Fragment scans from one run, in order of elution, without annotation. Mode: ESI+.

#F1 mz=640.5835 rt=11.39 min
peak_mz	107.966	122.100	127.034	150.123	213.105	226.949	227.955	265.196	282.310	283.264	284.270	311.299	323.851	352.892	401.941	431.266	438.994	470.262	473.244	541.979	569.312	570.316
RA	382	417	478	547	391	756	452	408	417	790	712	999	434	391	512	443	408	408	443	469	634	530

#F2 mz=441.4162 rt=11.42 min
peak_mz	137.114	144.138	214.246	243.289	247.306	282.322	286.325	309.020	315.157	345.206	371.152	371.827	391.191	414.723	419.229	424.427	438.243	438.275	438.501	439.235	439.315	439.505
RA	55	53	52	49	56	68	56	49	115	71	50	78	57	56	71	58	133	51	999	66	108	834

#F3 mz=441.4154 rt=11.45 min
peak_mz	149.094	167.003	215.250	246.103	263.225	271.142	283.172	311.308	314.261	331.931	362.922	385.248	390.177	409.774	435.294	438.000	438.241	438.502	439.247	439.353	439.507	439.843
RA	65	53	62	62	44	43	44	45	53	51	66	50	42	43	44	50	46	999	97	57	616	49

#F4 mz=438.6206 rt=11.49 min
peak_mz	155.059	165.011	172.117	200.095	209.042	214.248	227.196	242.282	254.162	286.305	300.971	302.081	302.129	303.133	320.866	322.869	370.194	371.166	372.169	394.338	401.279	417.796
RA	510	370	500	449	380	469	500	380	370	409	709	370	469	449	460	360	679	999	400	420	390	570

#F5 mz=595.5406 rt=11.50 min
peak_mz	158.958	189.088	199.108	206.129	216.923	226.951	254.280	283.324	331.174	362.931	363.931	430.911	458.931	464.508	484.869	513.212	525.289	525.355	527.294	538.588	562.865	592.359
RA	479	319	414	307	266	999	325	295	372	426	295	307	266	313	272	295	561	284	278	402	284	284

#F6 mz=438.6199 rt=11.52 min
peak_mz	113.022	124.093	185.886	186.228	197.978	214.130	233.912	242.281	261.140	276.879	287.312	302.977	303.140	315.030	316.161	350.274	351.937	369.245	371.153	395.310	395.378	436.290
RA	696	802	666	848	666	620	636	636	893	590	636	681	863	575	636	560	726	560	999	711	726	636

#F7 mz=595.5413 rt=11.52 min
peak_mz	141.050	158.961	184.887	226.953	252.875	254.070	283.316	287.255	301.168	340.365	362.923	363.960	388.845	456.846	458.945	509.261	516.842	525.288	526.322	538.585	547.315	593.386
RA	343	999	336	554	758	387	387	321	350	379	919	401	343	328	365	365	372	751	365	357	328	576

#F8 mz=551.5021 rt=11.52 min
peak_mz	97.997	129.987	216.920	219.949	314.175	314.246	326.378	339.217	450.953	465.237	479.298	481.259	482.264	483.279	484.303	485.824	536.573	540.822	548.354	548.510	549.223	549.608
RA	440	513	421	412	440	458	458	467	477	412	513	999	880	477	431	495	431	541	440	421	431	449

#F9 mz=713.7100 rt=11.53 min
peak_mz	107.967	129.989	134.990	158.962	213.086	226.948	247.898	266.070	271.000	297.234	304.982	362.927	385.200	446.881	548.354	644.587	655.453	681.556	710.872	711.425	711.577	711.673
RA	352	316	367	489	316	920	367	374	323	395	323	331	381	374	323	489	345	316	338	999	359	338

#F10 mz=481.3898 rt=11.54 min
peak_mz	129.991	149.018	188.101	227.253	228.266	243.119	244.115	256.301	257.311	311.003	329.142	344.131	411.124	413.258	441.297	442.300	459.320	460.319	477.253	477.332	478.296	479.177
RA	207	150	223	179	183	154	199	158	187	162	195	175	179	284	999	467	191	187	150	175	154	264

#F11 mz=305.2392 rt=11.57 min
peak_mz	149.019	161.829	197.125	231.088	270.209	279.937	303.102	303.134
RA	235	416	275	288	322	308	228	999

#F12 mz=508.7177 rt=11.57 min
peak_mz	226.951	256.244	270.303	291.160	308.954	336.756	371.156	392.906	397.228	399.345	436.773	439.159	440.204	441.255	441.298	442.302	463.257	469.324	469.363	470.323	470.351	506.328
RA	392	343	399	423	376	392	607	455	407	423	472	360	367	376	983	447	343	999	583	463	472	511

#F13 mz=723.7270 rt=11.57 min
peak_mz	107.963	177.134	226.952	267.093	305.172	329.249	417.281	420.899	422.875	447.328	450.273	451.275	452.267	591.461	662.468	681.153	685.430	686.434	705.477	719.807	720.546	721.491
RA	175	212	528	198	178	262	451	168	168	198	999	172	205	168	205	182	535	252	198	262	188	535

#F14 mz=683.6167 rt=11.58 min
peak_mz	149.055	173.081	181.081	189.110	226.951	227.962	259.241	305.177	312.296	315.136	323.843	329.254	362.956	379.924	515.767	613.340	614.345	651.503	664.118	680.458	681.400	681.441
RA	200	200	225	191	999	229	179	187	196	183	179	200	241	216	179	262	283	187	212	175	220	275

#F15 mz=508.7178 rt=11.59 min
peak_mz	141.168	153.002	155.141	158.960	178.014	215.089	254.279	256.295	256.320	257.191	270.318	304.965	305.163	371.153	440.247	441.294	469.334	471.102	479.281	505.832	506.275	506.335
RA	411	458	402	411	504	448	570	999	392	504	467	448	495	392	430	420	766	551	392	448	495	495

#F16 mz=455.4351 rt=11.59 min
peak_mz	112.953	165.090	228.226	258.275	273.088	275.893	289.089	316.161	317.955	331.221	361.391	371.175	394.204	413.273	415.294	420.256	452.489	453.225	453.291	453.357	453.479	453.519
RA	221	287	243	260	199	237	199	293	226	226	282	293	282	436	282	298	999	204	271	249	895	431

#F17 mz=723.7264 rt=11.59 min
peak_mz	133.088	158.963	191.065	226.948	265.964	329.228	329.255	362.927	369.081	417.281	420.884	430.910	447.898	450.270	451.273	539.259	560.380	657.376	685.436	686.434	720.737	721.504
RA	288	427	274	360	413	226	221	480	226	451	336	259	279	999	374	235	240	288	624	490	240	735

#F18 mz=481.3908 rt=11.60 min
peak_mz	136.112	192.918	217.107	232.126	243.289	256.301	270.323	276.154	294.107	315.157	342.269	352.142	374.174	438.475	441.295	442.298	443.302	477.353	478.210	479.265	479.325	479.451
RA	208	151	182	177	169	151	203	164	186	164	177	160	169	221	999	899	182	221	156	225	177	169

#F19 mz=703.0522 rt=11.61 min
peak_mz	158.965	160.962	200.972	226.949	294.942	362.932	417.271	426.279	430.912	431.917	459.324	498.898	505.328	516.315	566.883	568.371	635.429	698.980	700.389	700.536	701.395	701.506
RA	247	93	89	999	94	272	173	149	674	113	151	202	102	98	134	111	93	142	91	165	127	332

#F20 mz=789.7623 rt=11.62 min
peak_mz	205.094	220.100	223.101	226.951	280.089	305.182	317.916	346.158	434.274	499.922	505.283	513.223	515.900	566.885	590.890	617.398	673.459	677.423	678.442	729.517	787.546	787.609
RA	416	348	341	602	466	335	354	304	354	391	316	323	571	397	310	397	354	999	533	844	335	490

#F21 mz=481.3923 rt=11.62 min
peak_mz	188.102	226.256	226.954	228.260	256.264	281.118	281.932	311.952	313.201	337.202	340.983	368.772	414.267	441.296	442.302	463.245	467.564	478.212	478.279	478.482	479.298	479.462
RA	167	114	187	132	164	149	103	187	103	120	120	114	129	999	228	120	117	132	129	132	164	108

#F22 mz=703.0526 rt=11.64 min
peak_mz	158.966	226.950	265.228	294.940	304.987	362.923	376.172	417.274	426.272	427.282	430.915	431.919	459.322	498.903	566.896	591.393	698.478	699.526	700.484	700.528	701.416	701.511
RA	387	999	111	235	105	429	124	172	700	163	852	134	117	172	182	111	115	295	124	138	126	339

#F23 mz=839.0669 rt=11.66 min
peak_mz	90.981	226.949	266.976	294.932	297.100	362.925	430.911	431.031	447.892	480.553	498.901	566.887	595.486	634.872	673.890	702.863	704.866	708.258	708.905	770.845	771.483	772.488
RA	98	999	91	113	91	171	303	87	127	99	192	624	89	233	151	578	98	91	98	151	231	93

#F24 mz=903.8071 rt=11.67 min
peak_mz	156.988	158.961	226.950	265.956	294.010	294.939	295.940	333.960	362.926	430.918	447.903	455.305	498.896	566.875	634.872	635.892	702.859	704.889	770.852	822.320	842.554	900.784
RA	110	196	999	151	112	123	108	130	255	201	158	164	151	127	276	153	147	112	142	125	117	164

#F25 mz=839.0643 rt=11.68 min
peak_mz	90.975	150.134	158.963	226.950	227.952	329.178	359.198	362.924	430.914	471.944	498.900	521.354	522.611	537.908	566.886	634.872	702.859	703.860	704.851	771.491	836.563	837.553
RA	79	83	119	999	119	75	83	218	430	81	230	75	114	124	456	246	462	151	92	173	116	91

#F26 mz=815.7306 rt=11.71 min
peak_mz	150.125	190.082	226.951	270.977	276.138	288.163	293.175	302.144	305.103	312.370	316.156	323.109	341.016	344.840	361.150	388.855	447.902	506.823	566.924	612.264	813.207	813.455
RA	671	406	999	406	398	359	367	375	624	382	359	695	359	367	460	359	492	445	679	367	398	515

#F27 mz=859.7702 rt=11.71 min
peak_mz	158.964	184.171	214.157	226.949	239.958	265.962	283.179	294.931	398.069	430.921	438.497	441.295	442.297	447.290	456.847	495.553	498.897	529.042	566.872	657.897	789.554	857.909
RA	618	285	363	999	285	345	315	285	285	291	273	565	285	280	291	273	285	285	273	285	339	321

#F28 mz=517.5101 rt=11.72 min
peak_mz	178.998	184.887	221.140	226.952	243.937	244.922	245.944	268.298	270.318	291.170	312.989	347.148	349.170	349.981	378.905	379.932	381.092	405.336	485.773	514.408	515.312	515.352
RA	490	453	509	999	694	407	416	647	666	518	426	611	453	537	453	453	472	426	546	444	685	796

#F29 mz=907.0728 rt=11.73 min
peak_mz	158.963	221.092	226.953	265.993	294.936	332.682	341.228	422.912	430.913	477.336	493.119	498.909	522.591	622.378	634.874	702.869	741.867	770.848	838.836	843.564	903.556	904.572
RA	68	84	999	81	164	81	96	68	168	71	68	81	68	80	266	90	74	170	107	70	234	161

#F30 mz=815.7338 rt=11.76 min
peak_mz	135.111	158.959	173.077	189.085	226.950	228.079	249.179	261.112	263.107	279.096	305.112	334.172	362.924	363.169	387.196	490.865	634.860	746.304	749.542	756.536	812.628	813.503
RA	223	183	199	175	999	195	211	187	256	369	183	179	325	219	195	215	227	191	203	183	240	231

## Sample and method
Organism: Cyanobacteria
Acquired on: maXis
Preparation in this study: Cyanobacterial extracts fractionated in 96-well plates, analyzed by LC-ESI-qToF MS/MS on a maXis instrument.
Method: LC-ESI-qToF MS/MS, maXis
Data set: Cyanobacteria
